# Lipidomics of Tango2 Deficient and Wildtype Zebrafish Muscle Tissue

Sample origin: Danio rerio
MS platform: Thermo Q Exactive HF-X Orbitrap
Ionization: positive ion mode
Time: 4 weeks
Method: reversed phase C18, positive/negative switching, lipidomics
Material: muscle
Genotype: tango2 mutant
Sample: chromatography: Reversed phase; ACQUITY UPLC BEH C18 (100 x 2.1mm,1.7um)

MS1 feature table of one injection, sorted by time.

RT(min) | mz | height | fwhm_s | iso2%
9.56 | 699.5365 | 8.6e6 | 8 | -
9.56 | 1654.1815 | 7.9e6 | 11 | 110
9.56 | 1646.1573 | 6.1e6 | 11 | -
9.56 | 1647.1283 | 5.5e6 | 8 | -
9.56 | 226.1203 | 2.1e6 | 18 | -
9.58 | 1634.1157 | 1.5e7 | 8 | 90
9.58 | 1660.1311 | 7.5e6 | 9 | 103
9.58 | 1623.1324 | 7.1e6 | 8 | -
9.58 | 1623.6208 | 6.0e6 | 8 | -
9.60 | 1596.1399 | 1.6e7 | 7 | 65
9.60 | 719.5719 | 1.3e7 | 9 | -
9.60 | 1636.6311 | 9.6e6 | 8 | -
9.60 | 201.7669 | 4.9e6 | 8 | -
9.60 | 1610.1217 | 4.2e6 | 11 | -
9.60 | 550.3291 | 3.5e6 | 13 | -
9.60 | 785.4508 | 2.9e6 | 9 | -
9.62 | 218.8868 | 1.5e7 | 11 | -
9.62 | 1524.1031 | 8.1e6 | 12 | -
9.62 | 1650.1405 | 6.4e6 | 9 | -
9.62 | 1606.1306 | 3.5e6 | 8 | -
9.65 | 1572.1088 | 1.7e7 | 8 | -
9.65 | 1626.1511 | 1.3e7 | 13 | -
9.65 | 218.8824 | 1.0e7 | 14 | -
9.65 | 1571.1178 | 8.6e6 | 5 | -
9.65 | 1584.1383 | 7.7e6 | 7 | -
9.65 | 1688.1637 | 7.6e6 | 7 | -
9.65 | 1622.1513 | 5.2e6 | 9 | -
9.65 | 1715.1828 | 5.1e6 | 9 | -
9.65 | 837.5979 | 3.3e6 | 13 | -
9.65 | 864.6240 | 3.2e6 | 5 | -
9.65 | 204.8550 | 2.9e6 | 9 | -
9.67 | 934.6319 | 2.4e7 | 7 | 29
9.67 | 870.5427 | 1.8e7 | 8 | 19
9.67 | 811.5929 | 1.4e7 | 14 | -
9.67 | 613.5195 | 8.9e6 | 8 | -
9.67 | 1480.0390 | 8.6e6 | 5 | -
9.67 | 1574.1225 | 7.2e6 | 10 | -
9.67 | 774.5406 | 3.9e6 | 13 | -
9.67 | 802.5387 | 3.2e6 | 8 | -
9.67 | 1429.3917 | 3.1e6 | 61 | -
9.69 | 716.5581 | 1.7e7 | 8 | -
9.69 | 680.5244 | 1.6e7 | 5 | -
9.69 | 663.4986 | 1.1e7 | 7 | -
9.69 | 762.5056 | 1.0e7 | 7 | -
9.69 | 776.5808 | 6.4e6 | 10 | -
9.69 | 268.2636 | 4.6e6 | 13 | -
9.69 | 685.4811 | 4.6e6 | 5 | -
9.69 | 1133.3152 | 3.7e6 | 96 | -
9.69 | 640.5869 | 3.6e6 | 8 | -
9.69 | 1355.3713 | 3.4e6 | 57 | -
9.69 | 369.3519 | 3.2e6 | 5 | -
9.69 | 752.5608 | 2.4e6 | 9 | -
9.69 | 669.6196 | 2.4e6 | 8 | -
9.69 | 648.6487 | 2.2e6 | 8 | -
9.69 | 336.2615 | 2.2e6 | 5 | -
9.71 | 816.5527 | 1.2e7 | 8 | -
9.71 | 880.5852 | 1.1e7 | 8 | -
9.71 | 1483.0808 | 7.5e6 | 4 | -
9.71 | 240.2322 | 6.6e6 | 13 | -
9.71 | 780.5167 | 4.5e6 | 7 | -
9.71 | 1738.7255 | 4.3e6 | 11 | -
9.71 | 1725.4667 | 4.2e6 | 56 | -
9.71 | 1560.1168 | 2.9e6 | 7 | -
9.71 | 343.2955 | 2.1e6 | 5 | -
9.71 | 296.2948 | 2.0e6 | 13 | -
9.71 | 1794.4874 | 1.9e6 | 9 | -
9.71 | 1872.5053 | 1.8e6 | 8 | -
9.73 | 717.5434 | 1.8e7 | 7 | -
9.73 | 793.5524 | 1.2e7 | 14 | -
9.73 | 722.5693 | 1.1e7 | 8 | -
9.73 | 1532.0859 | 9.0e6 | 5 | 65
9.73 | 1485.1189 | 8.0e6 | 5 | -
9.73 | 685.6239 | 7.4e6 | 13 | -
9.73 | 727.5753 | 7.1e6 | 12 | -
9.73 | 639.4991 | 6.5e6 | 5 | -
9.73 | 743.5730 | 6.5e6 | 8 | -
9.73 | 860.5729 | 5.9e6 | 8 | -
9.73 | 346.3333 | 4.4e6 | 5 | -
9.73 | 656.5253 | 4.2e6 | 5 | -
9.73 | 647.6441 | 3.0e6 | 22 | -
9.73 | 761.5936 | 2.6e6 | 5 | -
9.73 | 589.5189 | 2.1e6 | 7 | -
9.73 | 852.6078 | 2.0e6 | 7 | -
9.73 | 429.3728 | 1.8e6 | 7 | -
9.76 | 731.5432 | 1.4e7 | 12 | -
9.76 | 1506.0781 | 1.1e7 | 8 | 53
9.76 | 734.5136 | 4.8e6 | 10 | -
9.76 | 1504.0380 | 3.8e6 | 9 | -
9.76 | 702.6235 | 2.7e6 | 20 | -
9.78 | 713.5145 | 8.0e6 | 8 | -
9.78 | 385.2739 | 7.8e6 | 9 | -
9.78 | 788.5581 | 6.3e6 | 5 | -
9.78 | 712.5471 | 5.1e6 | 7 | -
9.78 | 499.5215 | 5.1e6 | 7 | -
9.78 | 691.5761 | 4.6e6 | 7 | -
9.78 | 791.6080 | 4.3e6 | 5 | -
9.78 | 1797.4869 | 3.8e6 | 60 | -
9.78 | 1005.4276 | 3.6e6 | 12 | -
9.78 | 898.5937 | 3.5e6 | 7 | -
9.78 | 1558.0882 | 3.3e6 | 7 | -
